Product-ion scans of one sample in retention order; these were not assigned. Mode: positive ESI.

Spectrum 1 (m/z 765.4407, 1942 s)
487.3519|0.17; 497.4653|0.15; 507.2278|0.11; 617.9190|0.18; 629.1213|0.22; 646.7721|0.41; 647.8791|0.17; 649.0657|0.48; 651.1101|0.13; 651.8672|0.31; 662.9581|0.22; 688.8410|0.16; 696.6335|1.00; 697.4412|0.42; 698.0472|0.26; 705.5812|0.30; 707.8266|0.24; 713.7587|0.38; 726.7869|0.42; 729.8928|0.28; 734.7781|0.14; 735.8710|0.36; 745.4390|0.62; 746.3780|0.11; 747.1437|0.16; 750.2577|0.65; 753.3997|0.11; 754.9258|0.26

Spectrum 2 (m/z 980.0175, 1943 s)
533.6625|0.33; 666.9538|0.30; 667.7988|0.37; 679.0696|0.32; 679.7081|0.32; 683.7362|0.34; 687.4948|0.28; 697.4727|0.49; 698.7473|0.31; 737.4603|0.27; 738.3798|0.32; 746.1757|0.88; 832.2029|1.00; 851.7358|0.87; 853.9816|0.65; 863.4267|0.39; 865.9388|0.32; 866.7521|0.32; 905.3143|0.79; 906.0414|0.53; 911.8090|0.77; 921.8095|0.88; 934.5691|0.39; 942.1485|0.27; 949.5515|0.39; 957.1801|0.62; 961.8747|0.69; 962.6494|0.33

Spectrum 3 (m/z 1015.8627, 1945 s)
715.1582|0.14; 715.8925|0.05; 724.8148|0.07; 813.8876|0.03; 865.5043|1.00; 866.5491|0.22; 930.8481|0.03; 938.7136|0.04; 941.6708|0.03; 943.7732|0.03; 958.0186|0.15; 959.7057|0.04; 968.8746|0.05; 969.5509|0.04; 981.5847|0.12; 995.5759|0.03

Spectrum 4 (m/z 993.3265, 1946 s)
628.2245|0.05; 681.5920|0.06; 683.6974|0.07; 692.9647|0.46; 693.6860|0.04; 699.0631|0.04; 699.8268|0.08; 715.6738|0.06; 798.5292|0.05; 808.7329|0.07; 809.6760|0.04; 842.7941|1.00; 843.6501|0.77; 846.9318|0.31; 865.1956|0.15; 876.9666|0.08; 889.2994|0.06; 892.8387|0.05; 919.3859|0.14; 920.1125|0.25; 929.7977|0.05; 933.0502|0.10; 934.8243|0.10; 950.6248|0.08; 953.7930|0.07; 964.2108|0.17; 973.5068|0.24; 981.1306|0.05

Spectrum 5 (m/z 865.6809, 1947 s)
296.2688|0.02; 503.3986|0.02; 545.8572|0.03; 582.8345|1.00; 607.6027|0.02; 630.7125|0.03; 632.3529|0.05; 685.7920|0.03; 722.7919|0.04; 723.9505|0.70; 737.1196|0.04; 747.0518|0.06; 767.5129|0.02; 770.9395|0.02; 777.9788|0.05; 796.9483|0.05; 808.0683|0.06; 819.3095|0.03; 827.3664|0.03; 835.8270|0.02; 838.0795|0.02; 845.2688|0.03; 846.6655|0.59; 847.8549|0.03; 851.3942|0.06

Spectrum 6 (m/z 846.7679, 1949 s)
544.9404|0.08; 604.4985|0.09; 613.2032|0.23; 652.1835|1.00; 661.2396|0.16; 662.9631|0.19; 703.8550|0.23; 720.5628|0.20; 721.2905|0.17; 726.4473|0.15; 730.8416|0.56; 734.0133|0.13; 736.0596|0.18; 743.2244|0.13; 744.8233|0.09; 745.9598|0.37; 746.6090|0.36; 761.9548|0.19; 765.7213|0.09; 773.9065|0.24; 778.7211|0.51; 781.4024|0.19; 786.9543|0.13; 788.7271|0.55; 822.6672|0.22; 826.7363|0.73; 827.3724|0.26; 829.2935|0.33

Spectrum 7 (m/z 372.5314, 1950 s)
254.8526|0.04; 256.8157|0.05; 268.3244|0.10; 330.3865|1.00; 331.4066|0.12

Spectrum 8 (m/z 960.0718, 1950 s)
405.2168|0.02; 519.4633|0.12; 520.5025|0.02; 681.5845|1.00; 682.6371|0.19; 797.7618|0.06; 798.8152|0.02

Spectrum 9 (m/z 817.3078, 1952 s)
385.3546|0.19; 411.8770|0.14; 455.4275|0.20; 519.6586|0.11; 523.4350|0.27; 535.8085|0.15; 573.6934|0.10; 582.0081|0.10; 583.8161|0.13; 622.7635|0.38; 649.4277|0.10; 691.0433|0.17; 700.8465|0.20; 701.6932|0.28; 716.8252|0.43; 721.1246|0.14; 732.5694|0.17; 738.6219|0.16; 748.8736|1.00; 749.7236|0.36; 750.8876|0.13; 756.6649|0.16; 758.4501|0.50; 781.8962|0.13; 787.9285|0.17; 796.9240|0.12; 797.9684|0.51; 800.1042|0.14

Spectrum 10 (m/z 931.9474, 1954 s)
648.8244|1.00; 653.7335|0.16; 681.6774|0.12; 789.9808|0.79; 791.0159|0.05; 908.8328|0.04

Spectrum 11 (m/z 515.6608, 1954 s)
189.0475|0.15; 214.8936|0.05; 259.2433|0.12; 284.0741|0.05; 300.7639|0.16; 315.3184|0.17; 319.1100|0.04; 329.2419|0.05; 332.0892|0.09; 347.2489|0.04; 376.7728|0.04; 387.4391|0.05; 391.4430|0.12; 430.0641|0.22; 443.3411|0.04; 447.1500|0.31; 455.4761|0.25; 457.3918|0.41; 458.3661|0.10; 469.7066|0.38; 471.4185|0.16; 477.7156|0.04; 483.8920|0.15; 487.8528|0.26; 488.7589|0.14; 497.4104|0.73; 498.4727|0.18; 515.6603|1.00

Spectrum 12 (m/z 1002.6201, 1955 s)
626.9341|0.27; 627.6412|0.22; 650.0072|0.20; 689.4983|0.15; 719.8643|0.25; 721.8104|0.11; 759.6601|0.14; 767.8553|0.20; 768.8774|0.21; 792.4769|0.17; 798.9169|0.12; 806.9668|0.14; 813.6300|0.25; 821.4901|0.19; 855.7502|0.36; 859.2511|0.24; 874.0800|0.45; 886.9080|0.35; 888.1759|0.13; 902.8202|1.00; 903.6227|0.15; 920.3379|0.17; 924.6643|0.11; 942.5330|0.15; 958.7122|0.16; 971.9272|0.24; 983.2103|0.15; 990.2427|0.15

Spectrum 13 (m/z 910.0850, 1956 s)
625.9922|0.03; 626.7524|1.00; 627.8067|0.13; 759.1827|0.02; 768.0001|0.78; 836.6824|0.04; 837.6049|0.03; 850.9594|0.02; 851.9444|0.03; 871.0220|0.07; 880.8492|0.03; 889.9930|0.07; 890.7415|0.05

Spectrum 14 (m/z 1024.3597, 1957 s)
648.6618|0.28; 649.6228|0.17; 711.5105|0.05; 778.7238|0.09; 780.5981|0.27; 782.7157|0.30; 790.0016|0.39; 790.7574|0.36; 792.6436|0.20; 837.7192|0.05; 839.7074|0.07; 865.2699|0.05; 882.7164|0.08; 896.3473|0.27; 908.2238|0.05; 924.1362|0.29; 925.1685|0.06; 930.7550|0.08; 956.4119|1.00; 963.9280|0.19; 965.8044|0.05; 981.0216|0.11; 984.0658|0.12; 985.3140|0.12; 994.3025|0.29; 995.2845|0.12; 1004.7968|0.10; 1005.9116|0.04

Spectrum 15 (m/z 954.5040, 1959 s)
497.3832|0.04; 659.6345|0.13; 660.5193|0.04; 670.6204|1.00; 671.2749|0.74; 697.5499|0.20; 698.6733|0.15; 778.7285|0.03; 780.7261|0.06; 791.8355|0.04; 792.9163|0.04; 811.7518|0.43; 812.4691|0.72; 813.5029|0.04; 861.7187|0.05; 880.4294|0.07; 881.3684|0.03; 925.3208|0.06

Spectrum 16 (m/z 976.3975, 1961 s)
681.6547|0.04; 692.7332|1.00; 693.3915|0.64; 697.5588|0.02; 698.6844|0.02; 780.5144|0.04; 782.5671|0.19; 790.6938|0.10; 792.6818|0.14; 800.9394|0.02; 802.6633|0.03; 822.8950|0.02; 833.7448|0.55; 834.5820|0.61; 889.1282|0.03; 892.4736|0.05; 902.4562|0.03; 908.0442|0.04; 909.2580|0.04; 917.9045|0.07; 937.9882|0.03; 940.0913|0.04; 946.7343|0.06; 947.4876|0.02; 957.2159|0.03; 957.9152|0.05

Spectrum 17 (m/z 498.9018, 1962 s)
254.9278|0.03; 256.7904|0.07; 264.8027|0.07; 267.0290|0.05; 370.8362|0.12; 372.7914|0.54; 380.8979|0.37; 382.9012|1.00; 430.4500|0.31; 431.0840|0.75; 439.1568|0.06; 440.7224|0.10; 481.3177|0.04

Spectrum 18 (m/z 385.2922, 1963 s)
200.8484|0.04; 208.8444|0.04; 256.9367|0.58; 258.8471|1.00; 264.9964|0.06; 266.8151|0.25; 269.0189|0.13; 301.1830|0.02; 316.8849|0.17; 325.1180|0.03; 326.9789|0.03; 341.1595|0.02; 353.3518|0.03; 367.3530|0.04

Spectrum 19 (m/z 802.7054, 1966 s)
500.3276|0.03; 501.1192|0.07; 512.9971|0.03; 543.7910|0.05; 546.9346|0.07; 560.5587|0.05; 568.8747|0.03; 570.6034|0.05; 607.1883|0.03; 618.8740|0.05; 626.9119|0.04; 628.9478|0.04; 631.7889|0.06; 666.8111|0.08; 674.5890|0.07; 676.5561|0.33; 682.9697|0.04; 684.5876|0.20; 686.8969|0.36; 703.1740|0.03; 734.7398|1.00; 742.7191|0.04; 744.8745|0.16; 746.4595|0.06; 756.7261|0.04; 780.2530|0.04; 781.7286|0.05; 782.8714|0.09

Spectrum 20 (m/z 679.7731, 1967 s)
317.3578|0.04; 325.2646|0.03; 343.3621|0.16; 367.4359|0.63; 373.4401|0.11; 399.4707|0.04; 423.4672|1.00; 501.3708|0.03; 507.4686|0.11; 553.7609|0.03; 561.1197|0.05; 563.5811|0.04; 609.7615|0.02; 610.8481|0.02; 621.8588|0.03; 647.8144|0.02; 649.7918|0.03; 651.3432|0.03; 661.7108|0.03

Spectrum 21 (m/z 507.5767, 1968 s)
154.8451|0.03; 161.0118|0.04; 171.0439|0.05; 227.1461|0.02; 243.1646|0.12; 259.0819|0.04; 273.1966|0.05; 287.2301|0.03; 301.2436|0.02; 349.2232|0.03; 356.4190|0.03; 361.3355|0.02; 371.0992|0.04; 381.1826|1.00; 382.3463|0.09; 390.9493|0.23; 391.7380|0.03; 419.3025|0.07; 421.4526|0.45; 422.3881|0.10; 435.5025|0.06; 439.1561|0.61; 449.4346|0.08; 461.4367|0.03

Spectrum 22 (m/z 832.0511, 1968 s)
346.6746|0.07; 393.4226|0.06; 549.5350|0.08; 575.6501|0.11; 576.7900|0.07; 589.7631|0.07; 601.7438|0.06; 618.4222|0.11; 637.2494|0.67; 638.0054|0.20; 647.6009|0.10; 660.7037|0.12; 668.9301|0.15; 729.9965|0.13; 731.5054|1.00; 732.3473|0.15; 743.9915|0.06; 747.3007|0.06; 749.4830|0.07; 763.8604|0.21; 771.7108|0.12; 773.8265|0.22; 787.7735|0.15; 789.9758|0.06; 812.0054|0.22; 813.1024|0.32; 813.9888|0.12; 817.2818|0.19

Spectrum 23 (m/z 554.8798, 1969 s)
167.1530|0.03; 201.2594|0.02; 276.1938|0.03; 289.2525|0.03; 311.2197|0.03; 313.3324|0.16; 322.7812|0.06; 326.2644|0.03; 356.8584|0.02; 370.9904|0.10; 372.9503|0.07; 429.0796|0.64; 438.7087|0.29; 439.3122|0.45; 470.0203|0.05; 486.9055|1.00; 493.4451|0.04; 494.4963|0.20; 495.4422|0.06; 496.9867|0.30; 498.0509|0.07; 510.1201|0.08; 516.7986|0.06; 519.4915|0.08; 525.4926|0.15; 535.3264|0.06; 536.5047|0.15; 537.6844|0.10

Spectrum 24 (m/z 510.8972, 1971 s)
248.1565|0.04; 382.9420|0.12; 384.8474|0.26; 392.9017|0.19; 394.7418|0.13; 398.2593|0.03; 443.1592|1.00; 450.9969|0.05; 453.2644|0.17

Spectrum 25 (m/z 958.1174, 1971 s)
582.7086|0.56; 649.8903|0.47; 679.4601|0.60; 680.9119|0.29; 700.6495|0.24; 764.6501|0.28; 782.8780|0.30; 784.4416|0.49; 828.0969|0.31; 836.3422|0.41; 840.1441|0.24; 857.9553|0.75; 858.7101|0.33; 861.3771|0.24; 873.4221|0.26; 882.8954|0.40; 884.6935|0.91; 898.1417|0.34; 899.5025|0.45; 900.1071|0.43; 902.3168|0.45; 914.6390|0.58; 918.9398|0.24; 928.6867|0.35; 929.4178|0.48; 938.4399|1.00; 939.7571|0.61; 940.7731|0.26

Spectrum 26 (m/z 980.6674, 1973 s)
636.7479|0.11; 670.2614|0.09; 686.6242|0.14; 697.8195|0.11; 726.7189|0.11; 784.5815|0.36; 786.7204|1.00; 792.5456|0.13; 794.8112|0.58; 796.6881|0.37; 822.7010|0.11; 832.7483|0.34; 837.9100|0.35; 863.6505|0.09; 864.8882|0.10; 866.0916|0.15; 866.8072|0.13; 880.3801|0.14; 899.1331|0.18; 905.9330|0.26; 920.1508|0.29; 921.2443|0.10; 925.9482|0.16; 935.8583|0.19; 936.5108|0.14; 941.6775|0.09; 951.6945|0.09; 962.2347|0.17

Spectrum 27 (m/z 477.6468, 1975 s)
169.0095|0.08; 179.1211|0.06; 297.3157|0.12; 319.1841|0.07; 322.2574|0.08; 335.0035|0.07; 337.3659|0.40; 337.9736|0.07; 339.2762|0.09; 357.3288|0.31; 361.0904|0.06; 363.1539|0.24; 366.0309|0.38; 376.3553|0.08; 389.1758|0.30; 391.4518|0.25; 392.9602|0.14; 394.6649|0.06; 409.6737|0.12; 417.3173|0.63; 419.0858|1.00; 419.6999|0.63; 431.5234|0.33; 432.6825|0.22; 441.6712|0.11; 447.3106|0.08; 459.4532|0.70; 460.5514|0.11

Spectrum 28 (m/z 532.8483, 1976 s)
191.0694|0.08; 255.0932|0.06; 261.1189|0.05; 298.6947|0.07; 307.3085|0.16; 323.7579|0.10; 377.1655|0.05; 391.1119|0.18; 415.3301|0.56; 417.1663|0.72; 430.5087|0.08; 435.6934|0.22; 445.4106|0.06; 446.2043|0.05; 465.3032|0.55; 466.0974|0.18; 468.7706|0.09; 471.6629|0.14; 473.4658|1.00; 474.6781|0.08; 475.4491|0.21; 487.5252|0.19; 495.4054|0.18; 497.3924|0.23; 500.2354|0.08; 505.4788|0.05; 515.2666|0.15; 518.6174|0.09

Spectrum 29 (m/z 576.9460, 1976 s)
217.1547|0.16; 311.3112|0.08; 321.2040|0.18; 363.3682|0.06; 392.7598|0.18; 400.7285|0.09; 405.4361|0.31; 440.8683|0.19; 450.8657|0.49; 451.6702|0.08; 459.0558|0.32; 460.3856|0.10; 461.0902|0.17; 474.6735|0.10; 480.5751|0.10; 508.7414|1.00; 511.4678|0.14; 516.4256|0.06; 517.3577|0.28; 518.9047|0.19; 526.3965|0.07; 530.8150|0.10; 531.4170|0.14; 540.6750|0.53; 541.5509|0.17; 544.7637|0.08; 546.3973|0.40; 558.6877|0.13

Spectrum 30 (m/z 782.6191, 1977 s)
317.0069|0.06; 430.9056|0.06; 432.9359|0.06; 482.4681|0.02; 546.8047|0.06; 548.9139|0.13; 550.6473|0.12; 606.8718|0.04; 608.6091|0.06; 628.6892|0.02; 654.8178|0.03; 662.7715|0.09; 664.7148|0.75; 666.6603|1.00; 695.3013|0.05; 714.3008|0.02; 722.6020|0.16; 724.1185|0.08; 724.7553|0.41; 743.0021|0.08; 743.6717|0.03; 753.0067|0.03; 762.5256|0.04; 763.2805|0.03

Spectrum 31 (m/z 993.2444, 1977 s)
649.9421|0.04; 654.0570|0.06; 680.0013|0.05; 681.7346|0.05; 692.9564|0.31; 698.4720|0.05; 699.7238|0.05; 701.3293|0.04; 702.5616|0.05; 714.9716|0.11; 796.5936|0.06; 798.7010|0.05; 843.1074|1.00; 844.0575|0.20; 846.8750|0.08; 876.8004|0.09; 893.6337|0.04; 934.2791|0.11; 935.1469|0.05; 935.8651|0.06; 948.8926|0.04; 954.5343|0.05; 959.0223|0.05; 964.3585|0.04; 970.0604|0.12; 973.8708|0.16; 978.9514|0.04; 980.8762|0.06

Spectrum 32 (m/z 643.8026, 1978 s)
331.2933|0.72; 332.3084|0.06; 387.3337|1.00; 388.4542|0.15; 525.6282|0.03; 527.6154|0.03; 585.6445|0.04; 625.6060|0.10; 626.7297|0.02

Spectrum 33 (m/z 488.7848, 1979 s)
196.8367|0.04; 206.9348|0.02; 208.9678|0.04; 252.8564|0.04; 254.8260|0.30; 256.8817|0.24; 347.4283|0.03; 350.1567|0.03; 371.2383|1.00; 372.2013|0.24; 372.9639|0.94; 401.2621|0.02; 403.7097|0.04; 414.4496|0.03; 420.8877|0.05; 429.3224|0.19; 430.3112|0.59; 431.2252|0.33; 456.7379|0.03; 459.5440|0.07; 471.4750|0.06

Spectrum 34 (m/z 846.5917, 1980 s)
455.3278|0.16; 500.6636|0.10; 539.8118|0.15; 610.8168|0.16; 643.5383|0.10; 651.7565|0.73; 652.4203|0.40; 682.6078|0.16; 720.7183|0.17; 721.8166|0.14; 723.8936|0.23; 726.7441|0.14; 728.4422|0.10; 730.9645|0.12; 746.0420|1.00; 761.4860|0.32; 772.6585|0.11; 778.7357|0.25; 788.0722|0.22; 788.8079|0.16; 800.8615|0.10; 807.6443|0.42; 816.8762|0.35; 817.6401|0.39; 818.2821|0.12; 826.7825|0.79; 827.6874|0.16; 835.1622|0.10

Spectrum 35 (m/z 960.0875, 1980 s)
519.4918|0.11; 520.5803|0.02; 681.6017|1.00; 682.5808|0.22; 797.7565|0.07; 798.7757|0.02

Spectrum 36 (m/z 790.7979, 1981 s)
546.8353|0.05; 548.7759|0.06; 556.7884|0.11; 558.7994|0.09; 604.7519|0.08; 606.7941|0.09; 614.4031|0.03; 616.7227|0.03; 649.5753|0.02; 662.8040|0.16; 664.7590|0.56; 670.8204|0.03; 672.7388|0.36; 674.7253|0.74; 691.5092|0.02; 717.8807|0.03; 722.7608|1.00; 730.5234|0.07; 732.0137|0.05; 732.7948|0.29; 771.6260|0.05; 773.0174|0.03

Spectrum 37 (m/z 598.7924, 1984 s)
187.0057|0.18; 343.2247|0.12; 355.1881|0.21; 357.0374|0.78; 365.1193|0.12; 380.8412|0.18; 411.2083|0.35; 447.5065|0.16; 470.7744|0.32; 473.0678|0.44; 483.0983|0.52; 506.4592|0.10; 507.1149|0.63; 512.0385|0.06; 514.4782|0.09; 523.4772|0.23; 530.5761|0.61; 538.3683|1.00; 541.6286|0.38; 562.5712|0.51; 563.3096|0.39; 566.5267|0.16; 567.2948|0.23; 570.5356|0.76; 579.0587|0.41; 581.7163|0.72

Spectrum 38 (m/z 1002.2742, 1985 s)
585.1780|0.12; 626.8973|0.69; 709.5909|0.10; 719.6644|0.29; 740.7233|0.17; 745.5671|0.16; 767.8192|0.44; 769.2539|0.15; 790.6982|0.09; 793.9413|0.08; 800.0273|0.11; 808.6547|0.39; 859.9698|0.34; 887.9506|0.20; 888.5889|0.13; 899.8799|0.10; 901.8026|0.28; 902.5225|1.00; 908.4899|0.12; 915.9615|0.07; 927.9962|0.17; 928.6349|0.09; 944.1292|0.36; 955.7424|0.17; 968.0042|0.18; 972.5615|0.13; 973.4312|0.13; 982.9172|0.21

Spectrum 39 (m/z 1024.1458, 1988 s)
441.9675|0.11; 648.9967|0.54; 663.6895|0.13; 711.2468|0.13; 712.0885|0.12; 727.8398|0.30; 778.6173|0.16; 780.5944|0.16; 782.6680|0.54; 788.7113|0.14; 790.0391|1.00; 791.0613|0.18; 834.9852|0.11; 881.9738|0.24; 895.7914|0.12; 912.0510|0.21; 931.3896|0.19; 942.2484|0.14; 950.3271|0.34; 951.2360|0.14; 956.2856|0.95; 964.0696|0.15; 965.9836|0.38; 975.1753|0.37; 984.1479|0.44; 993.3198|0.26; 994.3494|0.88; 995.2042|0.38

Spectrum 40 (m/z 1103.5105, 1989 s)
812.0543|1.00; 812.9301|0.16; 953.1379|0.75; 954.1337|0.23; 993.3218|0.21; 994.1489|0.03; 1015.2810|0.02; 1080.2200|0.02; 1084.5933|0.02

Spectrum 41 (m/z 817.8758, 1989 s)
379.2161|0.11; 395.4811|0.09; 455.3627|0.09; 457.3687|0.12; 523.6155|0.30; 539.5880|0.14; 565.6702|0.10; 609.5436|0.13; 623.6807|0.30; 633.7326|0.24; 659.6696|0.08; 667.7333|0.18; 671.9262|0.09; 689.5312|0.26; 701.6762|0.40; 722.5375|0.08; 732.8190|0.12; 749.7182|0.26; 757.7820|0.10; 759.8131|1.00; 772.3067|0.09; 773.7729|0.27; 785.9442|0.11; 786.8358|0.09; 787.8618|0.11; 797.7827|0.13; 799.6273|0.34; 803.2472|0.27

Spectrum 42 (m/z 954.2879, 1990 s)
659.5191|0.08; 660.6465|0.03; 670.8648|1.00; 671.7984|0.07; 697.4853|0.16; 698.5040|0.04; 780.6943|0.05; 812.1932|0.84; 880.9752|0.06

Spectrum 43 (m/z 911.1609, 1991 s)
627.1866|0.69; 628.2092|0.09; 628.8611|0.03; 632.3339|0.03; 667.1218|0.03; 683.7622|0.03; 768.4889|1.00; 769.3981|0.07; 782.7268|0.18; 784.6780|0.49; 792.7114|0.14; 801.5682|0.02; 809.3271|0.03; 817.8766|0.03; 822.5670|0.03; 832.7630|0.08; 837.1098|0.26; 842.9768|0.04; 850.9088|0.04; 852.6543|0.04; 855.7264|0.04; 881.6119|0.09; 886.9164|0.03; 891.0380|0.04; 891.7272|0.03; 893.6543|0.04; 895.3740|0.03; 896.1838|0.11

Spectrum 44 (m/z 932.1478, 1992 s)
648.8495|1.00; 649.7214|0.11; 653.5776|0.15; 654.5947|0.03; 675.8515|0.02; 681.6786|0.05; 790.0536|0.61; 790.8768|0.07; 805.8853|0.02; 874.1242|0.02; 889.5473|0.02; 903.1977|0.04

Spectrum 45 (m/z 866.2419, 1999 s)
381.8637|0.03; 527.7764|0.02; 582.8367|0.72; 583.6465|0.04; 589.5350|0.03; 622.0916|0.03; 714.6825|0.02; 715.7510|0.02; 723.9937|0.67; 724.9078|0.11; 734.6828|0.03; 793.1945|0.02; 797.9343|0.04; 805.8581|0.02; 808.6537|0.03; 832.0564|0.02; 846.5870|1.00; 847.1955|0.33; 853.7532|0.03

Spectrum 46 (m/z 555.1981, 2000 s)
299.0935|0.03; 313.3463|0.13; 314.3878|0.12; 322.6893|0.13; 370.9081|0.08; 379.3944|0.02; 428.7139|0.32; 429.4244|0.15; 436.9493|0.04; 438.7454|0.59; 439.3507|0.39; 487.0157|1.00; 494.6550|0.36; 495.4457|0.11; 496.5729|0.12; 497.1755|0.15; 497.8392|0.07; 499.3589|0.05; 509.7158|0.05; 511.6984|0.05; 518.6509|0.05; 522.6765|0.05; 524.0543|0.04; 525.5584|0.09; 531.8950|0.05; 536.2435|0.07; 536.8699|0.04; 537.6075|0.06

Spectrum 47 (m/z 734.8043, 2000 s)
385.0948|0.03; 480.5333|0.02; 488.6775|0.03; 492.8313|0.05; 498.9784|0.02; 500.8440|0.06; 502.7509|0.02; 524.3962|0.03; 550.8510|0.03; 558.9826|0.02; 570.6038|0.02; 573.0649|0.02; 589.8482|0.03; 592.1246|0.07; 606.2687|0.03; 606.9614|0.18; 608.7776|0.42; 614.8275|0.05; 616.8505|0.40; 618.6381|0.50; 661.9907|0.03; 666.7799|1.00; 671.3821|0.03; 674.7591|0.05; 676.7262|0.18; 691.9117|0.02; 705.3214|0.06; 706.3512|0.05

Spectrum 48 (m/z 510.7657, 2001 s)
258.7182|0.02; 277.1223|0.03; 297.3260|0.03; 372.7913|0.02; 375.0399|0.05; 382.8859|0.28; 385.0805|0.69; 390.9379|0.10; 392.9782|0.60; 394.9247|0.49; 442.4409|0.27; 443.1375|1.00; 452.4460|0.04; 453.3169|0.05; 478.5618|0.02; 493.5628|0.04

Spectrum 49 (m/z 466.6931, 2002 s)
162.9362|0.09; 210.0324|0.07; 222.9664|0.10; 232.9029|0.12; 270.8913|0.10; 278.8752|0.03; 281.2149|0.07; 287.3075|0.05; 349.1244|0.35; 350.1815|0.31; 351.1669|0.10; 385.4624|0.22; 389.7346|0.05; 393.3715|0.14; 399.0774|1.00; 399.6861|0.06; 407.4326|0.06; 408.4297|0.13; 420.2692|0.55; 421.6714|0.04; 439.3799|0.16; 448.8036|0.11; 449.6670|0.05

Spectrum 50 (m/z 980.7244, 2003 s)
433.8816|0.08; 697.5688|0.18; 698.4557|0.11; 744.8962|0.10; 745.8723|0.08; 769.7009|0.10; 784.6302|0.55; 786.6489|1.00; 792.5791|0.12; 794.6539|0.83; 796.7286|0.61; 804.6759|0.28; 818.9452|0.13; 844.5974|0.08; 852.1105|0.23; 904.6431|0.12; 905.8650|0.09; 906.5063|0.19; 912.3036|0.13; 920.8641|0.12; 922.9113|0.09; 942.3374|0.15; 946.1958|0.08; 957.5374|0.17; 960.1562|0.10; 962.3457|0.14; 963.2068|0.16; 969.1375|0.10

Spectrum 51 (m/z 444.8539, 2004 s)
206.9447|0.13; 208.8763|0.26; 210.8481|0.09; 258.8729|0.06; 316.8200|0.08; 318.7855|0.07; 324.9907|0.06; 326.7365|0.24; 328.9592|0.10; 376.8041|1.00; 385.2046|0.67; 386.4604|0.43; 387.3949|0.12

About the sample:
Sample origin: Actaea racemosa
MS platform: LTQ XL
Material: seed extract
Data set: Analysis of botanicals and botanical supplements by LC-MS/MS-based molecular networking: approaches for annotating plant metabolites and authentication
